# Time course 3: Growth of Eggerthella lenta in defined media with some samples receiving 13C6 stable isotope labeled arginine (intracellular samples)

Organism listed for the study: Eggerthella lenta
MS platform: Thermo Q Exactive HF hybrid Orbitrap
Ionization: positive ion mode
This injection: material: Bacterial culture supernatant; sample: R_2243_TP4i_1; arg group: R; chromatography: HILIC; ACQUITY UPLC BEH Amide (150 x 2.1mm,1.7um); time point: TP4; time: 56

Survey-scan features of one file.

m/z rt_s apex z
196.1443 180 4.1e4 -
214.1156 180 1.3e5 -
214.0600 180 9.9e4 -
126.1279 180 9.6e4 -
214.2047 180 4.4e4 -
271.2747 181 6.8e5 1
72.9372 181 5.9e5 -
196.1805 181 2.3e5 -
214.1519 181 1.0e5 -
197.1684 181 1.0e5 -
184.9894 181 8.4e4 -
100.0394 181 4.2e4 -
146.1177 181 2.5e5 -
141.9668 181 1.6e5 -
214.1326 181 6.5e4 -
208.1699 181 5.2e4 -
140.9668 181 4.7e4 -
176.9598 181 4.4e4 -
121.0649 182 4.8e4 -
200.0742 182 4.5e4 -
144.9752 184 6.7e4 -
164.1072 184 5.4e4 -
318.2639 184 5.2e4 -
196.1441 184 4.4e4 -
99.0135 184 6.9e4 -
99.9692 184 5.8e4 -
141.9289 184 5.1e4 -
140.9665 184 4.9e4 -
214.9722 185 1.4e5 -
300.1993 185 1.2e5 -
215.1049 185 8.6e4 -
212.1649 185 4.5e4 -
246.2427 185 4.2e4 -
86.0965 186 7.2e5 -
198.1768 186 2.4e5 -
142.0039 187 1.5e5 -
272.1857 189 7.4e4 -
240.2329 189 5.6e4 -
192.1597 189 6.1e5 1
214.1456 189 2.8e5 -
197.1680 189 1.1e5 -
146.0966 189 5.1e4 -
198.1769 190 2.7e5 -
83.0604 190 2.4e5 -
176.0740 190 1.8e5 -
214.0357 190 1.5e5 -
196.2215 190 8.1e4 -
139.0886 190 7.9e4 -
144.9755 190 6.4e4 -
182.9983 190 6.4e4 -
141.9904 190 6.1e4 -
140.9667 190 4.6e4 -
77.9988 190 4.4e4 -
355.8767 190 4.3e4 -
144.9626 190 4.2e4 -
228.0082 191 4.6e4 -
302.2695 191 4.3e4 -
183.9852 192 1.1e5 -
404.3008 192 6.2e4 -
187.1441 192 3.2e5 -
202.0902 192 9.0e4 -
99.9691 192 4.8e4 -
105.0700 192 4.6e4 -
110.0602 192 4.3e4 -
214.1296 194 4.7e4 -
78.0422 194 4.2e4 -
214.0673 195 2.1e5 -
214.9771 195 8.5e4 -
213.2077 195 8.2e4 -
141.9467 195 5.0e4 -
214.1089 195 3.1e5 -
198.1958 195 8.4e4 -
144.9889 195 7.6e4 -
230.2476 195 4.3e4 -
60.0446 196 5.3e5 -
99.0138 196 7.3e4 -
306.9021 196 4.2e4 -
227.2197 196 4.2e4 -
161.1366 196 1.1e5 -
184.1697 197 2.3e5 -
208.1542 197 1.5e5 -
181.1336 197 8.9e4 -
277.8605 197 5.2e4 -
407.8234 197 5.0e4 -
238.2275 197 4.6e4 -
184.1337 197 4.4e4 -
140.9666 197 4.3e4 -
155.1545 197 4.3e4 -
89.0791 198 4.3e4 -
449.8146 198 4.3e4 -
170.0813 199 2.2e5 -
214.0493 199 5.3e4 -
153.1389 199 4.6e4 -
196.2219 200 6.9e4 -
214.1261 200 6.0e4 -
214.1123 201 1.8e5 -
198.1956 201 8.0e4 -
482.8614 201 4.7e4 -
198.1769 202 2.9e5 -
214.0314 202 2.8e5 -
196.1803 202 2.1e5 -
141.9529 202 1.7e5 -
377.9576 202 8.7e4 -
196.1190 202 8.0e4 -
214.1225 202 7.7e4 -
239.0065 202 5.7e4 -
140.9667 202 4.3e4 -
237.0060 202 4.2e5 -
214.0705 202 2.8e5 -
328.1216 202 7.2e4 -
224.9885 202 7.1e4 -
141.9484 202 5.8e4 -
237.2324 202 5.1e4 -
168.1135 202 4.5e4 -
343.2119 202 4.1e4 -
196.1837 203 8.7e4 -
219.1124 203 5.8e4 -
225.2049 203 4.2e4 -
214.0590 203 7.4e4 -
99.0138 204 6.8e4 -
210.1850 204 4.4e4 -
100.9321 205 2.1e5 -
142.1592 205 6.5e4 -
75.0999 205 7.5e5 -
182.9760 205 1.7e5 -
74.0846 205 6.3e4 -
140.9669 205 5.2e4 -
139.0504 206 3.2e5 -
198.1768 206 2.5e5 -
200.1643 206 9.8e4 -
231.1301 206 4.4e4 -
197.1684 206 1.0e5 -
182.9981 206 6.7e4 -
99.0137 206 5.5e4 -
158.0239 208 8.7e4 -
268.1395 208 4.4e4 -
599.3902 208 4.2e4 -
77.0390 208 6.2e5 -
198.1769 208 2.9e5 -
300.1990 208 2.2e5 2
141.9534 208 1.6e5 -
144.9770 208 5.0e4 -
318.2275 210 5.0e4 -
140.1435 211 9.0e4 -
99.0136 211 5.9e4 -
214.1090 212 3.3e5 -
238.1232 212 1.8e5 -
438.3793 212 6.7e4 -
183.0009 212 5.7e4 -
400.8220 212 4.5e4 -
244.8669 212 4.3e4 -
215.1053 212 1.1e5 -
274.2014 212 7.8e4 -
214.0430 212 4.8e4 -
97.9728 212 4.5e4 -
75.1002 213 6.2e5 -
196.1800 213 2.3e5 -
198.1960 213 9.2e4 -
99.0137 213 6.3e4 -
218.0911 213 4.4e4 -
92.0370 214 4.6e5 1
214.1502 214 1.9e5 -
201.9763 214 6.4e4 -
214.0304 214 3.0e5 1
184.1336 214 4.2e4 -
196.1184 215 6.4e4 -
221.9934 215 4.3e4 -
78.0423 216 5.5e4 -
150.0551 216 5.0e4 -
343.3323 216 4.8e4 -
110.0602 216 4.2e4 -
464.7230 216 4.1e4 -
214.0336 216 2.6e5 1
141.9535 216 1.3e5 -
88.1122 217 3.3e5 -
184.9894 217 8.7e4 -
91.0503 217 6.6e4 -
140.9667 217 5.2e4 -
260.2589 217 4.7e4 -
288.2901 217 4.7e4 -
219.0482 217 4.2e4 -
431.8240 218 4.6e4 -
157.1418 219 9.0e4 -
196.1560 219 8.8e4 -
182.9729 219 6.6e4 -
196.2217 219 5.7e4 -
196.1866 219 4.9e4 -
253.1914 219 2.4e5 -
137.1075 219 2.0e5 -
182.1539 219 5.3e4 -
214.2047 219 4.8e4 -
179.0642 219 4.3e4 -
200.0744 219 4.2e4 -
407.8227 220 4.5e4 -
343.2120 220 4.3e4 -
214.1490 221 3.1e5 1
214.0564 222 7.8e4 -
118.1227 222 7.0e5 -
214.1268 222 6.2e4 -
99.0137 222 4.9e4 -
